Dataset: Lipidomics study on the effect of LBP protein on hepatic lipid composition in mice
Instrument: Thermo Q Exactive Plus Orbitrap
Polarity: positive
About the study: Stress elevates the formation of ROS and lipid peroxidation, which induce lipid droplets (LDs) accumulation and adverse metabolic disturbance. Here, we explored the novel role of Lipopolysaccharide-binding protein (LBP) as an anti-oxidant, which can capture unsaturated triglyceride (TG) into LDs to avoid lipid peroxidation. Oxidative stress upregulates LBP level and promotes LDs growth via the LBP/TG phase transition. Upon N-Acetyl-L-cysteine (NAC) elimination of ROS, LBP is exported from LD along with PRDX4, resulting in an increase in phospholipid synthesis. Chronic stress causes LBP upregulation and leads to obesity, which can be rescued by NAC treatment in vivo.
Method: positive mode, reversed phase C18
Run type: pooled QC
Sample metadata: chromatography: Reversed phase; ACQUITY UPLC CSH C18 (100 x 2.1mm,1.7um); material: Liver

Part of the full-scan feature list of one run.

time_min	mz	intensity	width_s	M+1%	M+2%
17.52	792.705	1.4e6	20	-	-
17.52	816.706	1.3e6	7	-	-
17.52	1467.004	1.3e6	37	-	-
17.52	873.821	1.3e6	7	-	-
17.52	866.722	1.2e6	15	-	-
17.52	815.696	1.1e6	8	-	-
17.52	537.523	1.1e6	5	-	-
17.52	600.507	1.1e6	44	-	-
17.52	899.837	1.1e6	6	-	-
17.52	1098.942	1.0e6	12	88	-
17.52	975.818	9.9e5	15	-	-
17.52	589.555	9.6e5	5	-	-
17.52	784.580	8.9e5	7	-	-
17.54	1131.024	1.5e7	6	77	36
17.54	1105.009	1.1e7	5	65	22
17.54	1010.908	5.6e6	16	76	-
17.54	593.586	2.9e6	6	58	-
17.54	860.770	2.5e6	28	-	-
17.54	617.586	2.2e6	7	-	-
17.54	1078.991	2.1e6	7	-	-
17.54	842.721	1.8e6	24	-	-
17.54	1135.979	1.7e6	6	91	-
17.54	895.806	1.5e6	6	-	-
17.54	1018.916	1.4e6	6	72	-
17.54	1109.964	1.3e6	7	99	-
17.56	1157.040	1.2e7	7	82	40
17.56	1183.054	4.8e6	8	105	-
17.56	992.902	3.1e6	6	85	-
17.56	976.830	1.7e6	10	73	-
17.56	912.850	1.7e6	8	-	-
17.56	1209.069	1.4e6	12	61	-
17.56	846.825	1.4e6	7	-	-
17.56	903.738	1.4e6	39	-	-
17.56	1215.117	1.4e6	6	-	-
17.56	1161.997	1.3e6	6	83	-
17.56	1066.923	1.2e6	4	-	-
17.56	820.807	1.1e6	6	-	-
17.56	1241.133	1.1e6	7	76	-
17.56	1279.178	1.0e6	11	94	-
17.56	971.787	8.9e5	12	-	-
17.56	1201.103	8.7e5	6	-	-
17.56	942.753	8.6e5	13	-	-
17.56	930.766	8.6e5	22	-	-
17.58	1012.925	1.0e7	9	81	44
17.58	966.888	5.5e6	5	-	-
17.58	1032.988	4.1e6	7	75	-
17.58	1044.988	3.2e6	6	87	33
17.58	886.835	3.0e6	5	74	-
17.58	1006.972	2.7e6	6	74	-
17.58	1030.972	2.0e6	7	80	-
17.58	1072.009	1.9e6	6	-	-
17.58	1071.003	1.5e6	6	-	-
17.58	1056.989	1.4e6	8	-	-
17.58	1059.003	1.3e6	6	74	-
17.58	240.220	1.0e6	5	-	-
17.60	834.826	5.1e6	9	64	-
17.60	1018.972	2.6e6	5	97	-
17.60	965.849	1.4e6	5	-	-
17.60	301.232	1.1e6	14	-	-
17.62	994.916	2.5e6	10	57	-
17.62	992.955	2.4e6	8	-	-
17.62	607.565	1.8e6	7	-	-
17.62	1468.005	1.2e6	49	117	-
17.62	878.732	1.0e6	27	-	-
17.64	968.901	5.0e6	12	61	-
17.64	1098.018	2.5e6	5	-	-
17.64	1097.014	2.0e6	5	-	-
17.64	1146.045	8.4e5	5	-	-
17.66	1127.061	9.4e6	4	92	38
17.66	860.841	3.6e6	6	63	-
17.66	886.859	1.3e6	4	68	-
17.66	1089.013	1.2e6	5	85	-
17.69	1038.936	2.5e6	11	61	-
17.69	808.811	1.6e6	5	-	-
17.69	1026.938	9.8e5	5	78	-
17.71	974.909	7.7e6	7	68	34
17.71	1090.952	5.5e6	6	98	-
17.71	1064.936	5.4e6	6	95	-
17.71	1133.041	4.8e6	6	72	29
17.71	970.918	4.7e6	10	75	-
17.71	1160.059	4.3e6	6	44	18
17.71	1000.925	3.5e6	7	73	-
17.71	950.900	2.6e6	9	-	-
17.71	645.617	2.1e6	7	-	-
17.71	1211.084	1.1e6	7	75	-
17.71	1505.264	8.5e5	9	106	-
17.72	944.902	1.3e7	6	68	17
17.72	619.602	6.2e6	6	40	26
17.72	1185.071	2.5e6	9	77	50
17.72	565.554	2.3e6	6	-	-
17.72	875.840	1.3e6	8	-	-
17.72	979.851	9.2e5	17	-	-
17.75	593.586	7.6e6	5	47	-
17.75	1020.933	1.4e6	5	-	-
17.75	876.899	8.8e5	28	-	-
17.77	848.838	2.0e6	6	48	-
17.77	1022.944	1.2e6	7	82	-
17.77	1034.999	1.1e6	8	-	-
17.77	1061.018	9.2e5	7	-	-
17.79	1014.941	7.8e6	8	71	42
